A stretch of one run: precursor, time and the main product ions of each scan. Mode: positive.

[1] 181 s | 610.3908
ProductMz | Abund
89.0588 | 24
133.0850 | 26
177.1110 | 10
221.1379 | 3
591.3586 | 46
592.3622 | 12
593.3641 | 3
608.3853 | 100
610.3907 | 6

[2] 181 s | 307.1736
ProductMz | Abund
84.0783 | 10
89.0581 | 100
107.0735 | 10
116.0631 | 8
122.0573 | 7
124.0747 | 25
133.0864 | 44
138.0903 | 9
144.0770 | 53
146.0591 | 6
147.0511 | 10
164.0724 | 8
166.0895 | 38
173.0735 | 9
173.1662 | 7
175.0576 | 7
177.1128 | 29
178.1116 | 10
179.1369 | 6
187.9603 | 7
210.1209 | 8
213.0668 | 7
217.1039 | 6
221.1388 | 13
254.1288 | 7
269.1142 | 6
284.1782 | 9
305.1513 | 9

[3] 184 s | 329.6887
ProductMz | Abund
89.0588 | 100
90.0631 | 6
122.0652 | 4
131.0685 | 3
133.0844 | 63
144.0766 | 49
166.0890 | 58
173.0803 | 5
175.0952 | 3
177.1116 | 24
178.1155 | 4
188.1027 | 31
210.1144 | 8
221.1387 | 7
222.1423 | 6
232.1297 | 4
253.0857 | 4
283.1739 | 8
284.1753 | 3

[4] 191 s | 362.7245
ProductMz | Abund
80.0538 | 14
87.0425 | 5
89.0588 | 100
90.0617 | 4
102.0668 | 28
111.0716 | 5
124.0801 | 21
131.0716 | 3
133.0850 | 87
146.0932 | 8
155.0986 | 28
164.1039 | 3
168.1062 | 3
177.1118 | 41
178.1149 | 3
199.1260 | 10
221.1363 | 8
265.1637 | 4

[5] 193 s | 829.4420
ProductMz | Abund
89.0581 | 1
90.0621 | 1
133.0849 | 1
808.4606 | 1
809.4695 | 1
825.4916 | 4
826.4938 | 3
827.4861 | 1
829.4426 | 100

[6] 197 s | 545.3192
ProductMz | Abund
87.0426 | 17
89.0588 | 100
133.0849 | 97
155.0707 | 9
175.0953 | 5
177.1116 | 35
178.1147 | 6
195.1234 | 14
199.0966 | 11
221.1371 | 12
239.1485 | 16
243.1227 | 16
261.1288 | 6
283.1759 | 10
287.1476 | 14
327.2005 | 8
331.1749 | 12
349.1825 | 8
375.2045 | 6
393.2112 | 8
437.2388 | 10
523.3057 | 9
534.2962 | 36
534.7979 | 35
535.2984 | 11
542.2781 | 43
542.7814 | 33
543.2839 | 17

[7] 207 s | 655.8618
ProductMz | Abund
87.0425 | 7
89.0590 | 32
133.0849 | 38
155.0684 | 3
177.1118 | 13
221.1363 | 4
243.1211 | 4
261.1307 | 5
283.1755 | 3
305.1562 | 8
331.1747 | 4
349.1853 | 8
375.1995 | 4
393.2097 | 8
437.2356 | 10
481.2625 | 8
525.2879 | 5
569.3143 | 4
644.3628 | 42
644.8651 | 31
645.3664 | 15
645.8647 | 6
652.3432 | 30
652.8543 | 32
653.3559 | 18
653.8564 | 6
654.3515 | 4
655.8562 | 100

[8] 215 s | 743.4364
ProductMz | Abund
87.0427 | 13
89.0589 | 67
131.0691 | 7
133.0850 | 100
177.1112 | 44
178.1147 | 7
221.1374 | 14
239.1480 | 11
243.1211 | 8
265.1635 | 7
283.1748 | 11
327.1991 | 13
331.1758 | 6
371.2270 | 12
375.2047 | 8
415.2530 | 8
419.2272 | 8
437.2343 | 6
459.2799 | 8
481.2617 | 8
525.2870 | 9
732.4175 | 31
732.9135 | 30
733.4147 | 13
740.3984 | 22
740.9243 | 64
741.4277 | 43
741.9321 | 23

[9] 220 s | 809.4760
ProductMz | Abund
89.0582 | 65
133.0846 | 100
134.0893 | 6
175.0957 | 7
177.1112 | 32
221.1392 | 12
283.1684 | 7
287.1511 | 7
327.1968 | 7
331.1765 | 7
349.1852 | 8
393.2132 | 6
419.2251 | 6
437.2359 | 9
463.2448 | 6
503.3123 | 6
525.2875 | 13
569.3170 | 10
613.3452 | 9
796.9756 | 10
798.4576 | 21
798.9550 | 25
799.4644 | 15
805.9904 | 6
806.4393 | 16
806.9629 | 47
807.4627 | 31
807.9638 | 29

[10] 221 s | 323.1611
ProductMz | Abund
84.0793 | 2
122.0654 | 2
132.1045 | 3
149.0983 | 2
158.0603 | 2
161.0916 | 2
188.0477 | 2
203.1033 | 2
217.0905 | 3
222.0521 | 2
228.2003 | 2
230.2076 | 2
241.0899 | 3
248.1380 | 1
268.1290 | 2
277.1551 | 2
288.1369 | 3
300.1984 | 2
304.2469 | 2
305.9630 | 2
320.0897 | 2
323.1623 | 100

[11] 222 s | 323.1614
ProductMz | Abund
83.0449 | 1
100.0744 | 1
120.0789 | 1
133.0874 | 2
138.0548 | 2
174.0928 | 2
179.0389 | 1
180.1425 | 2
195.0824 | 1
225.0655 | 2
229.1196 | 1
240.0831 | 2
243.1009 | 1
256.1055 | 1
263.1407 | 1
269.1554 | 1
280.0964 | 1
283.1435 | 2
287.1907 | 1
294.1612 | 1
294.2023 | 2
299.0887 | 1
301.1495 | 1
303.1329 | 2
305.2057 | 1
311.6725 | 1
321.1780 | 2
323.1612 | 100

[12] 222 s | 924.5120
ProductMz | Abund
323.1617 | 100
324.1650 | 15
325.1713 | 5
341.1721 | 22
342.1762 | 4
623.3337 | 61
624.3400 | 22
625.3464 | 5

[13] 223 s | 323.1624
ProductMz | Abund
86.0949 | 3
127.0349 | 4
133.0850 | 3
153.0350 | 3
159.1083 | 3
163.0265 | 3
163.1529 | 3
186.1869 | 3
190.0703 | 4
199.1291 | 6
200.1320 | 4
204.1662 | 4
204.9554 | 4
209.1801 | 3
213.0937 | 3
225.0317 | 3
242.0244 | 3
262.1556 | 4
263.2003 | 3
274.2459 | 2
275.1972 | 3
278.0452 | 3
306.1755 | 5
306.9502 | 3
316.1821 | 5
321.1214 | 4
321.1751 | 2
323.1615 | 100

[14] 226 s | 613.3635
ProductMz | Abund
87.0446 | 14
89.0589 | 72
101.0581 | 5
113.0609 | 8
133.0849 | 100
134.0923 | 6
139.0767 | 5
157.0837 | 5
177.1117 | 35
195.1301 | 4
217.1079 | 5
221.1378 | 8
243.1265 | 9
269.1360 | 6
283.1795 | 5
331.1678 | 6
333.1901 | 4
344.1799 | 5
349.1814 | 6
371.2299 | 5
375.2064 | 5
415.2476 | 7
419.2253 | 7
459.2733 | 7
481.2624 | 7
525.2883 | 4
569.3093 | 6
611.3393 | 5

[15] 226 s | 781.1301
ProductMz | Abund
87.0414 | 30
89.0582 | 67
133.0848 | 100
134.0899 | 12
175.1049 | 10
177.1090 | 46
178.1123 | 8
195.1378 | 8
206.0836 | 8
221.1376 | 19
265.1620 | 8
283.1811 | 9
305.1568 | 9
309.1927 | 8
327.2000 | 17
331.1834 | 7
371.2235 | 20
415.2507 | 11
416.2534 | 10
437.2352 | 8
459.2853 | 8
503.3044 | 12
525.2925 | 17
748.8449 | 8
776.7803 | 8
778.1037 | 10
779.1143 | 8
779.4442 | 11

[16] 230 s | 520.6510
ProductMz | Abund
80.0538 | 15
89.0590 | 100
102.0668 | 23
107.0741 | 5
111.0731 | 6
117.0890 | 7
124.0811 | 20
131.0720 | 8
133.0851 | 75
134.0883 | 13
141.0928 | 5
144.0771 | 5
146.0941 | 20
155.0985 | 29
161.1341 | 5
166.0883 | 13
168.1072 | 5
175.0888 | 5
177.1122 | 38
188.1048 | 11
199.1270 | 9
210.1165 | 14
221.1397 | 22
243.1521 | 8
256.1689 | 5
265.1633 | 5
276.1571 | 5
307.1747 | 5

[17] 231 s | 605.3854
ProductMz | Abund
155.0819 | 4
177.1122 | 7
180.1026 | 7
188.1014 | 3
243.1496 | 3
257.1680 | 3
267.1723 | 4
285.1831 | 16
286.1864 | 6
301.1536 | 5
301.1821 | 4
303.1961 | 100
304.1988 | 19
305.2054 | 5
317.1490 | 4

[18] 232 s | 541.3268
ProductMz | Abund
80.0551 | 10
87.0448 | 13
89.0584 | 77
90.0618 | 11
102.0673 | 23
103.0375 | 11
133.0844 | 100
144.0771 | 25
155.0981 | 17
166.0905 | 13
168.1031 | 12
177.1126 | 62
188.1005 | 14
199.1169 | 17
205.0202 | 11
215.1259 | 99
216.1313 | 14
221.1384 | 18
232.1295 | 10
243.1530 | 17
254.1444 | 20
265.1650 | 12
303.1777 | 20
309.1806 | 13
347.2065 | 9
523.3082 | 27
524.3188 | 13
539.2809 | 19

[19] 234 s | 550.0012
ProductMz | Abund
77.9876 | 8
80.0541 | 8
89.0586 | 76
102.0664 | 19
124.0813 | 37
131.0693 | 11
133.0847 | 100
134.0894 | 17
147.9666 | 10
155.0976 | 45
164.1101 | 8
177.1123 | 52
181.0353 | 7
183.1123 | 9
199.1252 | 33
206.8000 | 8
221.1354 | 23
222.1204 | 7
233.0706 | 7
241.0745 | 11
265.1682 | 12
391.1985 | 8
433.2919 | 9
543.1771 | 8
547.2754 | 12
547.3151 | 11
547.3574 | 11
548.3254 | 20

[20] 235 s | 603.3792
ProductMz | Abund
87.0424 | 4
89.0588 | 13
125.0936 | 4
133.0851 | 12
168.1088 | 4
177.1109 | 12
178.1154 | 3
180.1050 | 4
188.1050 | 7
197.1159 | 5
215.1287 | 100
216.1298 | 15
240.1272 | 7
241.1414 | 4
259.1521 | 17
260.1560 | 5
265.1618 | 3
301.1234 | 5
303.1768 | 15
435.2602 | 6
525.2972 | 4
567.3417 | 9
585.3477 | 15
586.3536 | 7
599.9868 | 5
600.3268 | 4
601.3335 | 5
603.3760 | 25

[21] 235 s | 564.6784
ProductMz | Abund
80.0544 | 29
87.0447 | 10
89.0583 | 84
102.0657 | 8
107.0674 | 9
124.0805 | 19
131.0743 | 8
133.0846 | 100
135.0987 | 9
146.0964 | 12
147.1187 | 8
155.0991 | 32
161.1223 | 9
177.1112 | 37
196.0995 | 8
199.1268 | 20
221.1377 | 37
222.1214 | 8
295.2219 | 9
393.1959 | 10
416.2434 | 9
423.6601 | 9
461.5362 | 9
478.1696 | 12
546.3348 | 9
561.3406 | 12
562.2541 | 9
562.3405 | 13

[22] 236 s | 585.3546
ProductMz | Abund
80.0540 | 24
83.0829 | 11
89.0577 | 69
124.0802 | 42
133.0849 | 100
146.0954 | 20
173.0821 | 12
174.0901 | 14
175.0974 | 25
177.1111 | 81
188.1032 | 30
199.1252 | 41
215.1238 | 64
216.1256 | 14
221.1144 | 12
221.1383 | 28
232.1289 | 20
234.8146 | 19
238.7440 | 15
254.1486 | 14
259.1601 | 27
265.1659 | 16
295.6973 | 12
303.1833 | 19
329.8862 | 13
395.1895 | 15
567.3350 | 28
568.3390 | 22

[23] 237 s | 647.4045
ProductMz | Abund
89.0592 | 17
133.0865 | 15
177.1112 | 11
197.1200 | 5
215.1276 | 100
216.1353 | 8
259.1559 | 9
261.1628 | 3
303.1820 | 9
309.1961 | 3
611.3617 | 14
629.3771 | 13
630.3724 | 7
647.4004 | 31

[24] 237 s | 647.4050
ProductMz | Abund
87.0425 | 6
89.0595 | 14
119.8629 | 5
133.0872 | 20
177.1147 | 14
197.1177 | 5
199.1332 | 5
215.1270 | 100
216.1310 | 24
217.1333 | 4
243.1508 | 4
249.1221 | 4
256.1301 | 5
259.1547 | 12
303.1755 | 12
423.2039 | 4
455.8500 | 4
525.2929 | 4
525.7589 | 4
611.3627 | 14
613.4326 | 5
629.3699 | 12
630.3333 | 5
644.0247 | 9
645.3247 | 5
645.3561 | 6
645.6899 | 7
647.4052 | 28

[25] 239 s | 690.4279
ProductMz | Abund
89.0572 | 6
133.0843 | 14
197.1168 | 7
215.0917 | 4
215.1266 | 100
216.1283 | 13
221.1389 | 8
259.1524 | 23
260.1520 | 6
286.1740 | 3
303.1787 | 22
304.0441 | 3
342.1379 | 3
347.2008 | 5
349.2189 | 3
367.1559 | 4
392.2321 | 4
480.2704 | 3
496.2366 | 4
653.4172 | 3
655.3834 | 6
671.2826 | 4
673.4095 | 19
674.4112 | 4
677.0005 | 4
688.2358 | 3
688.4197 | 3
690.4258 | 91

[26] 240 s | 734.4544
ProductMz | Abund
89.0582 | 12
131.0814 | 4
133.0839 | 14
169.0938 | 4
177.1103 | 11
180.1022 | 9
189.1127 | 4
197.1220 | 8
215.1281 | 100
216.1329 | 8
229.1525 | 4
239.0395 | 4
241.1399 | 5
259.1544 | 20
262.1083 | 4
303.1801 | 18
304.1800 | 8
308.1665 | 4
347.2033 | 5
351.7143 | 4
409.1705 | 4
417.2449 | 6
598.0673 | 4
695.0157 | 5
701.9053 | 5
717.4115 | 12
718.4373 | 8
734.4545 | 100

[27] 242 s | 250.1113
ProductMz | Abund
127.1249 | 4
132.0560 | 4
134.0475 | 15
135.0472 | 6
155.0972 | 7
165.0246 | 13
167.0262 | 8
182.0490 | 100
183.0460 | 8
194.0502 | 9
195.0500 | 11
230.1013 | 4
250.1105 | 71

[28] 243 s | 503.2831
ProductMz | Abund
80.0532 | 21
89.0575 | 11
95.0832 | 5
102.0661 | 5
121.0984 | 4
123.0837 | 5
124.0804 | 7
133.0861 | 27
147.0728 | 5
177.1269 | 5
233.1593 | 4
245.9214 | 4
253.1953 | 4
256.1681 | 5
264.1119 | 5
265.1696 | 5
271.2071 | 5
273.1643 | 7
345.1458 | 12
347.1598 | 6
371.1614 | 4
373.1485 | 6
374.1263 | 5
467.1930 | 4
472.6948 | 6
501.2520 | 9
501.2941 | 6
503.2788 | 100

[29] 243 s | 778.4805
ProductMz | Abund
89.0590 | 9
133.0830 | 6
189.1105 | 5
197.1179 | 6
215.1267 | 47
216.1313 | 12
259.1522 | 15
303.1740 | 14
309.1860 | 5
318.0452 | 5
347.2036 | 5
397.2172 | 5
428.3214 | 5
435.2711 | 4
470.2064 | 5
541.7520 | 5
548.5945 | 5
577.2302 | 5
717.9624 | 5
743.4225 | 5
757.0558 | 5
761.4454 | 6
762.4586 | 7
775.2952 | 5
775.4056 | 7
776.3240 | 5
776.3904 | 6
778.4806 | 100

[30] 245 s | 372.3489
ProductMz | Abund
125.9639 | 3
144.1370 | 3
166.0805 | 4
168.8595 | 3
181.1165 | 3
186.0881 | 3
195.1316 | 3
199.0205 | 4
202.2119 | 3
216.1956 | 8
226.9274 | 3
229.1440 | 5
229.9247 | 3
238.1221 | 3
247.9332 | 5
255.1750 | 3
259.0811 | 6
263.0793 | 4
263.9615 | 4
278.1287 | 4
305.1397 | 4
311.1562 | 3
312.1248 | 3
355.1863 | 3
360.0150 | 4
370.1565 | 3
370.1982 | 4
372.3456 | 100

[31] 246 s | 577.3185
ProductMz | Abund
89.0578 | 25
102.0667 | 24
120.0813 | 7
133.0851 | 19
144.0823 | 7
166.0852 | 7
168.1054 | 6
175.0837 | 9
176.1080 | 6
177.1096 | 8
190.1148 | 6
200.0661 | 6
216.1010 | 6
217.1083 | 6
221.1382 | 15
265.1449 | 7
267.1682 | 7
269.0519 | 8
276.1569 | 6
301.1479 | 7
328.1686 | 6
455.2137 | 6
471.2397 | 6
515.2829 | 7
535.3376 | 8
541.3013 | 9
557.2706 | 6
577.3185 | 100

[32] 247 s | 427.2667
ProductMz | Abund
86.0930 | 4
87.0409 | 4
112.1088 | 4
117.0923 | 4
121.0713 | 5
123.1179 | 4
126.0886 | 4
128.0691 | 9
148.1213 | 4
185.0958 | 5
192.1368 | 4
223.1405 | 4
228.9113 | 4
233.1202 | 4
233.1776 | 5
281.1106 | 6
283.1748 | 5
286.0806 | 4
294.1554 | 4
324.0440 | 4
325.9545 | 5
365.1589 | 9
372.0266 | 5
411.4196 | 6
425.1750 | 42
425.2525 | 7
425.3304 | 5
427.2650 | 100

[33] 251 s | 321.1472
ProductMz | Abund
107.0493 | 8
110.0715 | 8
117.0462 | 7
120.0638 | 8
134.0586 | 10
142.9426 | 10
145.1000 | 6
149.1354 | 9
153.0894 | 7
171.1395 | 6
177.1286 | 7
178.1185 | 7
181.1559 | 7
188.0681 | 7
190.0933 | 6
225.1650 | 11
236.0939 | 10
242.0945 | 6
261.1489 | 7
272.1872 | 11
276.1769 | 8
287.2049 | 7
300.0912 | 7
305.2198 | 16
313.1432 | 8
314.1623 | 7
319.1952 | 6
321.1462 | 100

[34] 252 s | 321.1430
ProductMz | Abund
83.0855 | 7
84.0873 | 10
86.0962 | 8
88.0359 | 9
93.0337 | 11
132.0979 | 8
156.0440 | 8
158.1060 | 7
168.0987 | 11
185.1366 | 8
211.1210 | 8
218.0822 | 7
218.1234 | 7
245.0729 | 7
252.1938 | 8
256.0468 | 9
259.1723 | 7
269.0862 | 7
275.1804 | 7
280.1658 | 8
283.1707 | 7
284.2003 | 10
287.2007 | 11
295.0723 | 9
300.2356 | 11
305.1776 | 6
319.1824 | 8
321.1461 | 100

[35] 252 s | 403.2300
ProductMz | Abund
78.0532 | 9
89.0543 | 7
99.0793 | 6
107.0836 | 7
155.0992 | 8
158.1180 | 8
176.1550 | 9
187.1484 | 9
193.0432 | 13
194.1158 | 7
195.1385 | 7
211.1446 | 10
242.1265 | 7
259.1049 | 7
288.1447 | 7
309.1914 | 8
331.1115 | 7
351.2074 | 11
357.2564 | 7
367.1208 | 9
367.9900 | 10
385.2293 | 14
386.0966 | 7
387.9920 | 7
401.2233 | 8
401.3300 | 14
401.6997 | 7
403.2315 | 100

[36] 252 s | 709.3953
ProductMz | Abund
79.0542 | 8
89.0575 | 7
121.0648 | 10
155.0856 | 9
177.1009 | 9
207.0668 | 8
211.9332 | 8
230.1483 | 17
261.0599 | 7
261.1223 | 9
279.2310 | 7
301.1604 | 7
303.1783 | 7
309.2092 | 8
313.1700 | 12
333.0570 | 9
345.2274 | 7
369.1328 | 7
393.2816 | 10
435.1644 | 8
586.3386 | 9
607.1758 | 10
661.1288 | 11
663.3214 | 8
691.1633 | 8
695.3045 | 7
706.3950 | 11
709.4015 | 100

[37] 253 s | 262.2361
ProductMz | Abund
118.0835 | 17
120.9130 | 5
133.0850 | 5
142.9497 | 7
155.9711 | 3
171.0801 | 6
173.1251 | 4
177.0441 | 5
179.1113 | 5
201.0932 | 5
204.9964 | 5
205.1203 | 4
214.2177 | 23
215.1778 | 5
215.2125 | 4
217.1288 | 9
246.0460 | 4
262.2382 | 100

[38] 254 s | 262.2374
ProductMz | Abund
173.1253 | 4
174.1016 | 4
174.9835 | 4
186.1087 | 3
189.0423 | 4
200.2002 | 3
209.0816 | 5
212.9125 | 3
213.0587 | 2
214.2132 | 18
215.1277 | 3
215.2263 | 3
216.1369 | 3
217.0940 | 4
217.1617 | 4
230.0320 | 4
233.1176 | 2
234.1417 | 2
262.2380 | 100

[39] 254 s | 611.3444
ProductMz | Abund
83.0865 | 13
131.1052 | 7
133.0849 | 8
148.0778 | 16
150.0895 | 65
151.0919 | 9
164.1047 | 12
166.0864 | 14
168.0996 | 61
169.0606 | 7
195.9090 | 6
199.1324 | 7
243.1325 | 8
275.1775 | 50
291.1690 | 14
293.1843 | 100
294.1602 | 7
294.1871 | 23
319.1603 | 7
445.2425 | 9
513.1324 | 9
548.8707 | 7
590.2423 | 8
604.3380 | 7
608.3101 | 11
609.3261 | 22
609.3892 | 18
611.3447 | 53

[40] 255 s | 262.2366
ProductMz | Abund
91.0527 | 6
99.0830 | 10
104.0698 | 7
125.9840 | 8
161.0938 | 5
165.0416 | 5
193.1375 | 10
201.2046 | 8
205.1548 | 9
214.2186 | 29
215.2194 | 9
227.0992 | 6
248.1211 | 8
255.1628 | 9
257.0870 | 7
262.2389 | 100

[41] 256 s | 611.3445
ProductMz | Abund
102.0684 | 4
103.0330 | 5
150.0878 | 20
151.0927 | 4
168.1013 | 49
169.0950 | 6
177.1107 | 5
180.0957 | 7
229.1530 | 8
246.1225 | 5
275.1773 | 25
276.1746 | 8
293.1856 | 100
294.1880 | 12
301.1555 | 7
305.1405 | 4
345.1546 | 5
355.1652 | 4
415.3011 | 4
424.7744 | 4
431.2165 | 5
432.3162 | 6
529.0270 | 4
591.3096 | 4
608.3269 | 6
608.8846 | 5
609.3269 | 14
611.3458 | 75

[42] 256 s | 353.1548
ProductMz | Abund
77.0388 | 46
79.0535 | 27
112.0446 | 43
175.1073 | 44
187.1094 | 51
193.1292 | 40
204.1023 | 38
205.0552 | 56
233.1133 | 97
258.8896 | 37
269.0400 | 27
270.1953 | 32
293.1449 | 33
307.2357 | 46
309.1037 | 38
319.1932 | 30
326.2230 | 51
328.1916 | 43
343.1375 | 32
351.1397 | 35
351.2118 | 100

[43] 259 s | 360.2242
ProductMz | Abund
80.0541 | 29
97.0630 | 100
121.0613 | 33
145.0974 | 29
161.0952 | 40
171.1189 | 42
205.1565 | 29
207.1323 | 23
213.1719 | 26
217.1552 | 23
240.1297 | 27
245.0844 | 26
246.1288 | 24
267.1135 | 23
271.1599 | 26
279.0751 | 26
285.1945 | 45
295.2053 | 59
296.2080 | 26
313.2135 | 88
314.2147 | 53
321.1512 | 29
323.1960 | 26
342.2088 | 30
343.1922 | 37
358.2108 | 25
358.3659 | 47
360.2208 | 92

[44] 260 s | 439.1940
ProductMz | Abund
87.8816 | 9
118.0846 | 7
120.0823 | 12
141.0024 | 7
143.1021 | 9
161.0930 | 7
169.0995 | 7
175.1474 | 9
177.1361 | 13
204.0733 | 9
204.1852 | 9
219.1706 | 7
221.1554 | 8
223.1267 | 7
264.1476 | 8
286.2513 | 7
302.0833 | 7
315.2693 | 8
319.1504 | 16
335.2358 | 8
368.2042 | 9
377.1587 | 8
379.1601 | 16
380.1760 | 12
412.3857 | 7
433.1894 | 9
437.1888 | 12
439.1905 | 100

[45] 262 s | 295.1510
ProductMz | Abund
97.0273 | 4
97.0989 | 4
111.0427 | 3
151.0675 | 3
151.1455 | 5
153.0008 | 5
161.0592 | 4
162.1392 | 4
163.0669 | 4
169.1239 | 4
175.1049 | 3
187.1501 | 4
208.9412 | 4
234.1538 | 5
235.0361 | 3
235.1267 | 11
249.1674 | 4
259.2032 | 3
265.1212 | 5
273.1499 | 6
275.1751 | 5
277.2162 | 5
278.2192 | 4
279.2394 | 4
285.1293 | 5
293.1111 | 5
293.2304 | 4
295.1522 | 100

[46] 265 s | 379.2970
ProductMz | Abund
93.0670 | 8
119.0826 | 12
121.0840 | 8
123.1130 | 12
131.0828 | 14
135.0649 | 8
143.0811 | 10
162.0977 | 10
172.1222 | 9
175.0729 | 11
183.8667 | 9
207.1249 | 17
227.1936 | 11
228.1066 | 9
237.1557 | 9
259.1327 | 10
263.2000 | 13
273.1831 | 11
276.2023 | 11
292.2216 | 10
321.1677 | 13
344.2646 | 23
355.0805 | 11
361.2333 | 10
361.2818 | 94
362.2898 | 19
363.2976 | 14
379.2960 | 100

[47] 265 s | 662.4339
ProductMz | Abund
86.0845 | 7
87.0407 | 10
89.0613 | 12
121.0730 | 7
123.1174 | 10
133.0882 | 6
143.1060 | 100
220.0602 | 6
240.0853 | 6
254.1376 | 7
265.1563 | 8
269.1529 | 7
277.2136 | 7
299.1571 | 7
306.2709 | 7
322.0569 | 7
336.1900 | 7
450.6561 | 7
495.5480 | 6
525.2997 | 7
551.3153 | 6
588.3087 | 8
645.4259 | 14
646.1529 | 8
659.3530 | 9
660.1672 | 8
660.3912 | 13
662.4403 | 63

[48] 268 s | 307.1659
ProductMz | Abund
84.0433 | 47
117.0638 | 45
121.0276 | 45
121.0642 | 38
132.0996 | 44
147.1215 | 64
155.1485 | 40
169.1185 | 51
171.0201 | 47
173.0996 | 67
213.0528 | 33
214.2174 | 100
215.2198 | 53
219.0182 | 33
231.1399 | 29
233.1220 | 49
243.1654 | 47
243.2097 | 58
249.1047 | 62
249.2593 | 49
250.1315 | 36
251.9321 | 36
258.2430 | 82
258.9929 | 42
261.1183 | 55
271.1619 | 65
305.2124 | 42

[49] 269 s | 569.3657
ProductMz | Abund
81.0733 | 8
121.0631 | 17
125.0891 | 6
133.0862 | 7
135.0789 | 6
147.1170 | 9
151.1105 | 21
159.0832 | 8
159.1201 | 6
168.1108 | 5
177.0546 | 7
177.1049 | 8
199.1212 | 6
221.1447 | 10
249.1255 | 7
267.1711 | 11
285.1840 | 100
286.1871 | 18
298.1039 | 6
307.1572 | 9
406.1025 | 7
426.1970 | 6
431.6796 | 7
431.8954 | 7
459.1659 | 7
488.2604 | 5
550.3946 | 7
567.3489 | 9

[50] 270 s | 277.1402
ProductMz | Abund
98.0939 | 8
107.0894 | 8
123.1165 | 10
173.0457 | 7
181.9433 | 8
199.0638 | 5
215.1588 | 11
232.1182 | 8
261.1904 | 8
277.1370 | 100

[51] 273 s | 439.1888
ProductMz | Abund
91.0573 | 8
107.0664 | 8
124.0813 | 9
149.0930 | 8
161.1251 | 7
175.1056 | 7
187.0719 | 8
195.1102 | 7
199.1193 | 11
208.0792 | 7
210.0993 | 8
221.1079 | 7
222.0687 | 9
252.1020 | 7
261.1690 | 8
269.2365 | 10
283.1080 | 7
290.1508 | 11
300.0625 | 7
303.1678 | 9
331.2233 | 9
379.1764 | 14
391.1516 | 10
409.2951 | 8
436.3423 | 10
437.1526 | 17
437.2511 | 8
439.1953 | 100

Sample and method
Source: Homo sapiens
Mass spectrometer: maXis impact HD
Study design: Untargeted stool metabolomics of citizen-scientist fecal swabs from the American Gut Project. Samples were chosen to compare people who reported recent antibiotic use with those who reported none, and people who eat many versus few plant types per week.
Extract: 90% ethanol-water
Method: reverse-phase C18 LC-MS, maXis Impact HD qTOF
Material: stool (fecal swab)
Dataset: American Gut Phase 1 - Metabolomics
Repository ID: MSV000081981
